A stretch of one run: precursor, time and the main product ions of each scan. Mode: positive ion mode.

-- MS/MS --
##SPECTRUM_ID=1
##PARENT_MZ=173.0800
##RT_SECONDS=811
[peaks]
m/z:115.0550 i:79;
m/z:130.0614 i:142;
m/z:173.0800 i:1000

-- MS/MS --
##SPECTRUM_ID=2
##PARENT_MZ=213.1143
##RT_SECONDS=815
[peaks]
m/z:129.9602 i:74;
m/z:130.0867 i:105;
m/z:161.1107 i:100;
m/z:171.1032 i:109;
m/z:213.1167 i:1000

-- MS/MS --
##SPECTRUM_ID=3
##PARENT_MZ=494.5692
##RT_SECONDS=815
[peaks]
m/z:90.9788 i:33;
m/z:158.9621 i:33;
m/z:183.0580 i:40;
m/z:227.2547 i:37;
m/z:254.2861 i:117;
m/z:255.9830 i:53;
m/z:289.0374 i:35;
m/z:299.2572 i:33;
m/z:326.8771 i:45;
m/z:408.7896 i:38;
m/z:459.4552 i:53;
m/z:489.8208 i:53;
m/z:491.7916 i:43;
m/z:494.5653 i:1000

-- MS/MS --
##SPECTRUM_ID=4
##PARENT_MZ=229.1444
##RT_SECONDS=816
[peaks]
m/z:108.9881 i:57;
m/z:116.9786 i:64;
m/z:119.9799 i:55;
m/z:130.0872 i:62;
m/z:145.9417 i:51;
m/z:149.0734 i:45;
m/z:159.9702 i:45;
m/z:181.9758 i:57;
m/z:182.9888 i:47;
m/z:184.8900 i:49;
m/z:186.9849 i:55;
m/z:187.1048 i:57;
m/z:187.9854 i:51;
m/z:229.1436 i:1000

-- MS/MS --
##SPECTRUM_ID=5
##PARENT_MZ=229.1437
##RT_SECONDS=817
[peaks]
m/z:90.9768 i:46;
m/z:145.9559 i:71;
m/z:147.0935 i:64;
m/z:160.9933 i:60;
m/z:163.9655 i:69;
m/z:169.0785 i:50;
m/z:181.9740 i:87;
m/z:186.9838 i:71;
m/z:187.0838 i:57;
m/z:188.1694 i:83;
m/z:189.1152 i:131;
m/z:190.1106 i:99;
m/z:190.9011 i:67;
m/z:229.1413 i:1000

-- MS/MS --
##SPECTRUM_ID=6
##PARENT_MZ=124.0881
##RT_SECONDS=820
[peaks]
m/z:83.0541 i:19;
m/z:124.0876 i:1000

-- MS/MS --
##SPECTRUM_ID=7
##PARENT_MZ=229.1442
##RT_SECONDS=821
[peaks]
m/z:90.9766 i:55;
m/z:103.0627 i:48;
m/z:119.9759 i:128;
m/z:132.0844 i:101;
m/z:143.0013 i:121;
m/z:145.9580 i:60;
m/z:148.0858 i:60;
m/z:149.0745 i:53;
m/z:154.1655 i:71;
m/z:186.0857 i:53;
m/z:186.9885 i:96;
m/z:189.1135 i:60;
m/z:190.1049 i:53;
m/z:229.1434 i:1000

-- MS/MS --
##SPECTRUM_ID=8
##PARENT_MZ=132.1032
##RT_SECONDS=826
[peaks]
m/z:86.0958 i:647;
m/z:87.0953 i:78;
m/z:97.0100 i:56;
m/z:120.0313 i:58;
m/z:132.1043 i:1000

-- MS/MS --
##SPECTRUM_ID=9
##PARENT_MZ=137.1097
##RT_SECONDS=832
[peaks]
m/z:80.9475 i:65;
m/z:137.1080 i:1000

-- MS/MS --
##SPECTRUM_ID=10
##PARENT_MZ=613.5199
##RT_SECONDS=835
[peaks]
m/z:86.0955 i:42;
m/z:129.0584 i:37;
m/z:164.9200 i:66;
m/z:242.8733 i:44;
m/z:255.2888 i:33;
m/z:304.2331 i:62;
m/z:306.8853 i:33;
m/z:314.0804 i:36;
m/z:354.3457 i:36;
m/z:361.3237 i:30;
m/z:610.4783 i:49;
m/z:611.0546 i:34;
m/z:611.5014 i:278;
m/z:613.5164 i:1000

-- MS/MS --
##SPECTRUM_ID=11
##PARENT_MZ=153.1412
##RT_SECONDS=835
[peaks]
m/z:110.0684 i:70;
m/z:112.0875 i:49;
m/z:124.0919 i:79;
m/z:136.0810 i:63;
m/z:153.1412 i:1000

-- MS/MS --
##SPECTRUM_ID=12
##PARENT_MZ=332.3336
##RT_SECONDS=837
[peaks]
m/z:85.0987 i:72;
m/z:119.0849 i:229;
m/z:120.0886 i:88;
m/z:124.0899 i:88;
m/z:177.0665 i:50;
m/z:212.2397 i:66;
m/z:231.1271 i:58;
m/z:238.9428 i:55;
m/z:240.2708 i:50;
m/z:241.2555 i:75;
m/z:275.0361 i:64;
m/z:313.0107 i:86;
m/z:330.2268 i:61;
m/z:332.3356 i:1000

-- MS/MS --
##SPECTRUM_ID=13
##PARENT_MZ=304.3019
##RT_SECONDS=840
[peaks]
m/z:91.0538 i:65;
m/z:102.0677 i:55;
m/z:155.9671 i:65;
m/z:190.0232 i:79;
m/z:266.1155 i:100;
m/z:284.2962 i:90;
m/z:302.3112 i:48;
m/z:304.3047 i:1000

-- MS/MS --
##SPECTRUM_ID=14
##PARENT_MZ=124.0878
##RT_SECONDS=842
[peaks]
m/z:84.0808 i:16;
m/z:124.0881 i:1000

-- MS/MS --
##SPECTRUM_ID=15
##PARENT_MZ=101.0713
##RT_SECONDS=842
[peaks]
m/z:98.0075 i:37;
m/z:101.0721 i:1000

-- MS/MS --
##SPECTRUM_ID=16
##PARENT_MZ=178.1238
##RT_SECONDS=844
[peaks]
m/z:125.0861 i:70;
m/z:134.0932 i:88;
m/z:149.0953 i:85;
m/z:153.9384 i:46;
m/z:178.1250 i:1000

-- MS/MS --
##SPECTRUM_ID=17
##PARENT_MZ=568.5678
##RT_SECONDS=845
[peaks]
m/z:252.2727 i:62;
m/z:253.2745 i:21;
m/z:264.2800 i:29;
m/z:270.2855 i:36;
m/z:282.2834 i:217;
m/z:283.2853 i:59;
m/z:284.2799 i:25;
m/z:294.9972 i:19;
m/z:300.2938 i:278;
m/z:301.2703 i:21;
m/z:301.2971 i:65;
m/z:310.3125 i:26;
m/z:312.3286 i:44;
m/z:568.5730 i:1000

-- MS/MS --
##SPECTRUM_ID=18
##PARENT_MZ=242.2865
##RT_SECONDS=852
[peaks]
m/z:107.9671 i:59;
m/z:169.0919 i:59;
m/z:219.0212 i:75;
m/z:225.1539 i:108;
m/z:240.0735 i:59;
m/z:242.2875 i:1000

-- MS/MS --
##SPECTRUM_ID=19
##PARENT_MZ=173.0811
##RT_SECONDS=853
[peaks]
m/z:112.0533 i:55;
m/z:121.8759 i:40;
m/z:130.0651 i:160;
m/z:132.0788 i:34;
m/z:173.0790 i:1000

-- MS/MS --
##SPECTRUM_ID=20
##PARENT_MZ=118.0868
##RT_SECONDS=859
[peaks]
m/z:116.9494 i:51;
m/z:116.9700 i:107;
m/z:117.9802 i:239;
m/z:118.0877 i:1000

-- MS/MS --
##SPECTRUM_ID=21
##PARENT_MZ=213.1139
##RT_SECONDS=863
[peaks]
m/z:130.0620 i:48;
m/z:130.0865 i:232;
m/z:148.9729 i:97;
m/z:153.1682 i:84;
m/z:157.1781 i:116;
m/z:170.1903 i:68;
m/z:213.1162 i:1000

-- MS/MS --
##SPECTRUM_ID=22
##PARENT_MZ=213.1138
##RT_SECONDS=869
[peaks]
m/z:130.0842 i:110;
m/z:144.9928 i:74;
m/z:146.9993 i:100;
m/z:172.0891 i:45;
m/z:175.0635 i:78;
m/z:196.0958 i:68;
m/z:197.1067 i:91;
m/z:198.1183 i:78;
m/z:213.1126 i:1000

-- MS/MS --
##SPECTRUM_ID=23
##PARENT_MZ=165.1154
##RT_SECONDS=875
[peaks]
m/z:83.0603 i:195;
m/z:120.0805 i:73;
m/z:123.0930 i:63;
m/z:124.0669 i:58;
m/z:124.0877 i:63;
m/z:125.0833 i:40;
m/z:135.9682 i:61;
m/z:146.9598 i:53;
m/z:147.0949 i:63;
m/z:148.0870 i:101;
m/z:149.0928 i:35;
m/z:165.1158 i:1000

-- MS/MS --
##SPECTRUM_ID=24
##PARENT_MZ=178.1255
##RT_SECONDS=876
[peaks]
m/z:119.0505 i:261;
m/z:136.0902 i:33;
m/z:137.0815 i:33;
m/z:162.1079 i:36;
m/z:163.0841 i:22;
m/z:178.1247 i:1000

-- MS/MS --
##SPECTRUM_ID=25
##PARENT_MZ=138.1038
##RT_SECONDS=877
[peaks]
m/z:96.0797 i:75;
m/z:97.0743 i:65;
m/z:98.0731 i:97;
m/z:120.0793 i:93;
m/z:138.1042 i:1000

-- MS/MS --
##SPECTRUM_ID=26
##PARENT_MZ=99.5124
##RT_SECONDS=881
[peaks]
m/z:74.9366 i:36;
m/z:79.0003 i:60;
m/z:87.0037 i:127;
m/z:88.0047 i:131;
m/z:89.0006 i:67;
m/z:91.0161 i:102;
m/z:92.9490 i:73;
m/z:94.9423 i:33;
m/z:96.0110 i:172;
m/z:97.0101 i:1000;
m/z:97.9625 i:71;
m/z:98.0073 i:397

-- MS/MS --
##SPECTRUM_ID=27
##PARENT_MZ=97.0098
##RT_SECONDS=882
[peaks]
m/z:87.0035 i:1000;
m/z:88.0051 i:560;
m/z:97.0094 i:680

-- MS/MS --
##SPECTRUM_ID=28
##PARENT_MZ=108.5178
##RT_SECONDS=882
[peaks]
m/z:77.9981 i:130;
m/z:86.0050 i:104;
m/z:87.0035 i:1000;
m/z:87.0789 i:41;
m/z:88.0255 i:36;
m/z:94.0138 i:37;
m/z:95.0112 i:66;
m/z:96.0092 i:711;
m/z:97.0085 i:60;
m/z:97.9948 i:34;
m/z:98.0140 i:125;
m/z:99.9476 i:55;
m/z:105.0197 i:74;
m/z:106.0128 i:49

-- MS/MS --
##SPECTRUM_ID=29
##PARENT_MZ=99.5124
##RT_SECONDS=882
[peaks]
m/z:79.0007 i:73;
m/z:87.0038 i:466;
m/z:88.0033 i:369;
m/z:88.0527 i:53;
m/z:88.0890 i:55;
m/z:89.0020 i:121;
m/z:92.9471 i:118;
m/z:94.9383 i:47;
m/z:96.0095 i:521;
m/z:97.0090 i:1000;
m/z:97.9940 i:53;
m/z:98.0074 i:195

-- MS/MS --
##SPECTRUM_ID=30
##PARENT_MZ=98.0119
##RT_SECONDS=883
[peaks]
m/z:74.9368 i:60;
m/z:77.9989 i:110;
m/z:83.9986 i:90;
m/z:84.9462 i:80;
m/z:86.0068 i:110;
m/z:87.0041 i:957;
m/z:88.0034 i:883;
m/z:92.9468 i:83;
m/z:95.0116 i:260;
m/z:96.0097 i:1000

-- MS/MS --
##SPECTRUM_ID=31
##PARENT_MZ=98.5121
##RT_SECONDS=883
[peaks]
m/z:76.9870 i:64;
m/z:77.9959 i:64;
m/z:78.9970 i:60;
m/z:86.8974 i:40;
m/z:87.0047 i:1000;
m/z:88.0050 i:588;
m/z:89.0010 i:55;
m/z:90.9463 i:96;
m/z:95.0087 i:177;
m/z:96.0084 i:832;
m/z:97.0101 i:755

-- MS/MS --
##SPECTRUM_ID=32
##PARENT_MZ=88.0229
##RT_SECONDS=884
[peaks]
m/z:76.9993 i:300;
m/z:77.0195 i:290;
m/z:77.9998 i:200;
m/z:82.9987 i:280;
m/z:86.0044 i:1000

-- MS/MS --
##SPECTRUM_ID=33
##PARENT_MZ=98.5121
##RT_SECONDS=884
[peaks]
m/z:76.9979 i:58;
m/z:77.9980 i:54;
m/z:86.0061 i:76;
m/z:87.0047 i:1000;
m/z:88.0052 i:65;
m/z:88.9499 i:43;
m/z:89.0029 i:41;
m/z:90.0073 i:70;
m/z:90.9481 i:117;
m/z:93.0014 i:43;
m/z:96.0087 i:863;
m/z:97.0117 i:150

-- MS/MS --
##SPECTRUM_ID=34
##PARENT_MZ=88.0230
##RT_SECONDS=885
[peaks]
m/z:76.9993 i:528;
m/z:77.9998 i:1000;
m/z:86.0057 i:764;
m/z:86.0257 i:472;
m/z:88.0261 i:500

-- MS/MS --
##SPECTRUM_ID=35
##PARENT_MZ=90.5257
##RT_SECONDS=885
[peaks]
m/z:77.9972 i:202;
m/z:79.0191 i:50;
m/z:82.9975 i:37;
m/z:87.0037 i:1000;
m/z:87.1068 i:80;
m/z:88.0035 i:423;
m/z:88.0238 i:503;
m/z:89.0022 i:221

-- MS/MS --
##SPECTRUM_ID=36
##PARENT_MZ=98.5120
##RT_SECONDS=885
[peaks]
m/z:77.9996 i:368;
m/z:82.9960 i:163;
m/z:86.0057 i:187;
m/z:87.0031 i:517;
m/z:88.0028 i:498;
m/z:88.9607 i:96;
m/z:91.9483 i:91;
m/z:95.0150 i:316;
m/z:95.0287 i:153;
m/z:96.0104 i:866;
m/z:97.0104 i:1000

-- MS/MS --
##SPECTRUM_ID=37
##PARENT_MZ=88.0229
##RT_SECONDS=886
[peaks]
m/z:82.9446 i:926;
m/z:86.0048 i:1000

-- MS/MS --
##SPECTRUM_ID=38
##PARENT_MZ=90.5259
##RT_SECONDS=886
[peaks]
m/z:77.9974 i:140;
m/z:78.0134 i:69;
m/z:79.0195 i:60;
m/z:79.9924 i:62;
m/z:87.0041 i:1000;
m/z:87.0973 i:85;
m/z:88.0048 i:152;
m/z:88.0212 i:240

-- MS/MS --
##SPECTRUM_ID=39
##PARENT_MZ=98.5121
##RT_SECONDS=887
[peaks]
m/z:77.9992 i:193;
m/z:83.9962 i:86;
m/z:87.0035 i:1000;
m/z:88.0064 i:159;
m/z:88.0209 i:70;
m/z:88.0900 i:84;
m/z:90.0077 i:63;
m/z:91.9498 i:60;
m/z:96.0093 i:977;
m/z:97.0080 i:209

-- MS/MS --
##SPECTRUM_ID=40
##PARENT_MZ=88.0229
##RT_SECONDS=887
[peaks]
m/z:78.0006 i:417;
m/z:84.5009 i:379;
m/z:86.0056 i:1000

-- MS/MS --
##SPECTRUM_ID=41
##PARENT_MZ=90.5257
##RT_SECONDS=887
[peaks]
m/z:77.9953 i:31;
m/z:79.0159 i:29;
m/z:82.9964 i:29;
m/z:87.0035 i:1000;
m/z:88.0020 i:74;
m/z:88.0234 i:287

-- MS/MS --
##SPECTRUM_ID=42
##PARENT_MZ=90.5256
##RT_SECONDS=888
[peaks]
m/z:77.9952 i:47;
m/z:79.0177 i:60;
m/z:87.0040 i:1000;
m/z:87.0953 i:23;
m/z:88.0226 i:81

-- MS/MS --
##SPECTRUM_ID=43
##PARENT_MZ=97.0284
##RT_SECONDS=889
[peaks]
m/z:77.9994 i:140;
m/z:78.9977 i:136;
m/z:82.9971 i:103;
m/z:87.0019 i:1000;
m/z:90.9455 i:91

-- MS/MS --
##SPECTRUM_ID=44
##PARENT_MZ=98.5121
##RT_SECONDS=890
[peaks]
m/z:86.0061 i:86;
m/z:87.0038 i:1000;
m/z:87.0340 i:43;
m/z:88.0040 i:55;
m/z:88.0225 i:35;
m/z:89.0069 i:21;
m/z:90.9468 i:104;
m/z:95.0118 i:93;
m/z:95.0308 i:22;
m/z:96.0093 i:890;
m/z:97.0109 i:50

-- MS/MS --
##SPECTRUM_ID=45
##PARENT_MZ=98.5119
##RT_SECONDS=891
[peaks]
m/z:77.9987 i:69;
m/z:86.0053 i:110;
m/z:86.0936 i:32;
m/z:87.0032 i:1000;
m/z:90.9476 i:48;
m/z:95.0123 i:44;
m/z:96.0089 i:715;
m/z:97.0092 i:62

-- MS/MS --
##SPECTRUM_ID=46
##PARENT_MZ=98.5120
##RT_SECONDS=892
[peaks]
m/z:77.9980 i:39;
m/z:86.0053 i:90;
m/z:87.0035 i:873;
m/z:88.9525 i:56;
m/z:90.0489 i:29;
m/z:90.9445 i:65;
m/z:91.9548 i:23;
m/z:95.0116 i:44;
m/z:96.0089 i:1000;
m/z:96.1036 i:23

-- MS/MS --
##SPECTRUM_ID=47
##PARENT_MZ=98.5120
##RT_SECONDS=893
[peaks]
m/z:77.9969 i:79;
m/z:86.0057 i:41;
m/z:87.0041 i:1000;
m/z:88.0255 i:21;
m/z:90.9451 i:57;
m/z:95.0117 i:72;
m/z:96.0094 i:923;
m/z:97.0091 i:62

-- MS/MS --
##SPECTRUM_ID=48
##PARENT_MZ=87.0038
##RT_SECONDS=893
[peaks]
m/z:84.0149 i:342;
m/z:87.0037 i:1000

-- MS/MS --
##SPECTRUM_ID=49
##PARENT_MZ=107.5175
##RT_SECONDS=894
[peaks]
m/z:77.0033 i:81;
m/z:78.9945 i:77;
m/z:84.0132 i:173;
m/z:85.9080 i:77;
m/z:86.0063 i:1000;
m/z:86.9980 i:51;
m/z:90.9496 i:66;
m/z:93.0202 i:709;
m/z:95.0117 i:242;
m/z:96.0094 i:77;
m/z:97.9545 i:54;
m/z:98.0158 i:96;
m/z:99.0155 i:77;
m/z:105.0295 i:210

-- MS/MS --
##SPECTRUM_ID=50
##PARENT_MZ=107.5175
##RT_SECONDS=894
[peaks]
m/z:78.9923 i:118;
m/z:84.0138 i:416;
m/z:86.0039 i:292;
m/z:87.0050 i:541;
m/z:93.0195 i:1000;
m/z:95.0127 i:342

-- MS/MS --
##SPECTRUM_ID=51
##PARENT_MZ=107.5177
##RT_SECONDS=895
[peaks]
m/z:75.0096 i:311;
m/z:76.9996 i:228;
m/z:84.0142 i:585;
m/z:86.0073 i:839;
m/z:87.0042 i:415;
m/z:88.9526 i:171;
m/z:93.0210 i:1000;
m/z:94.9989 i:181;
m/z:96.0116 i:155;
m/z:97.9528 i:98;
m/z:98.9462 i:98;
m/z:104.0186 i:124;
m/z:104.0388 i:259;
m/z:105.0294 i:145

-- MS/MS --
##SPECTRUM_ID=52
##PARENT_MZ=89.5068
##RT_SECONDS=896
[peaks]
m/z:77.9989 i:64;
m/z:86.0070 i:52;
m/z:87.0035 i:1000

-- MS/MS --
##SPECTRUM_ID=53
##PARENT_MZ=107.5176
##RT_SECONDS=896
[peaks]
m/z:78.9943 i:192;
m/z:79.9384 i:208;
m/z:84.0426 i:200;
m/z:86.0063 i:1000;
m/z:87.0017 i:224;
m/z:93.0192 i:712;
m/z:96.0082 i:224;
m/z:97.0267 i:272;
m/z:97.9597 i:376;
m/z:104.0148 i:208;
m/z:105.0302 i:216

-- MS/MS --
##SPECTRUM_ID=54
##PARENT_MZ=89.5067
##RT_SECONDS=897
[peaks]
m/z:77.9977 i:80;
m/z:86.0073 i:112;
m/z:87.0038 i:1000;
m/z:88.0040 i:31

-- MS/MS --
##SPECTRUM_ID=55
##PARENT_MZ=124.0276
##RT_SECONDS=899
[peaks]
m/z:78.0345 i:307;
m/z:80.0512 i:368;
m/z:84.9599 i:351;
m/z:90.9468 i:336;
m/z:99.0050 i:99;
m/z:99.9488 i:1000;
m/z:100.9440 i:235;
m/z:108.9588 i:142;
m/z:109.0306 i:96;
m/z:113.9654 i:409;
m/z:115.9430 i:273;
m/z:117.9403 i:110;
m/z:117.9597 i:148;
m/z:120.9608 i:157

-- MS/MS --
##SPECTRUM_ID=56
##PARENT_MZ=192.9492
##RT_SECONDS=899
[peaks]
m/z:74.9345 i:82;
m/z:90.9008 i:112;
m/z:90.9466 i:312;
m/z:100.9739 i:92;
m/z:118.9439 i:77;
m/z:118.9796 i:77;
m/z:131.0004 i:157;
m/z:144.9588 i:135;
m/z:144.9778 i:110;
m/z:154.9739 i:117;
m/z:164.9854 i:1000;
m/z:167.0213 i:130;
m/z:167.9436 i:95;
m/z:168.9490 i:102

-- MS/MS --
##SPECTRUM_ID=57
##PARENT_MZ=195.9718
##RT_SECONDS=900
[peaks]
m/z:90.9475 i:228;
m/z:107.0493 i:202;
m/z:111.9845 i:208;
m/z:129.9952 i:225;
m/z:131.9504 i:141;
m/z:132.9605 i:242;
m/z:135.0461 i:264;
m/z:150.9679 i:444;
m/z:151.9905 i:118;
m/z:155.9741 i:441;
m/z:170.9738 i:135;
m/z:173.9864 i:1000;
m/z:191.9996 i:166;
m/z:194.1147 i:371

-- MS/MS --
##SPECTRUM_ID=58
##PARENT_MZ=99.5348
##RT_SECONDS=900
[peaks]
m/z:77.9985 i:112;
m/z:86.0070 i:37;
m/z:87.0039 i:1000;
m/z:88.0028 i:104;
m/z:88.0224 i:67;
m/z:89.0033 i:27;
m/z:90.9474 i:133;
m/z:95.0123 i:34;
m/z:96.0098 i:608;
m/z:97.0092 i:67;
m/z:97.0301 i:20;
m/z:97.9699 i:26;
m/z:98.0134 i:24

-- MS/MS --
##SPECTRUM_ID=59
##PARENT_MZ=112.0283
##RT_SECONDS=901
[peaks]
m/z:77.9990 i:84;
m/z:87.0035 i:1000;
m/z:88.0045 i:91;
m/z:90.9468 i:204;
m/z:96.0091 i:623;
m/z:97.0092 i:137;
m/z:98.0086 i:65;
m/z:99.0120 i:184;
m/z:99.9484 i:114;
m/z:100.9422 i:31;
m/z:105.0152 i:40;
m/z:106.0155 i:75

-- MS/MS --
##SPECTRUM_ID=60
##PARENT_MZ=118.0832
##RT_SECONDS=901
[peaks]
m/z:74.9369 i:151;
m/z:85.9441 i:41;
m/z:90.9487 i:126;
m/z:92.9478 i:166;
m/z:94.9434 i:48;
m/z:98.0217 i:97;
m/z:98.9731 i:41;
m/z:107.9711 i:48;
m/z:108.9586 i:35;
m/z:109.9635 i:37;
m/z:111.9728 i:62;
m/z:112.0536 i:33;
m/z:116.0774 i:68;
m/z:118.0867 i:1000

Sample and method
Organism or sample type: Mus musculus
Acquired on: maXis
Preparation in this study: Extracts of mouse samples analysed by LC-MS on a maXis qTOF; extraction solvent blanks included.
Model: MUP-uPA
Dataset: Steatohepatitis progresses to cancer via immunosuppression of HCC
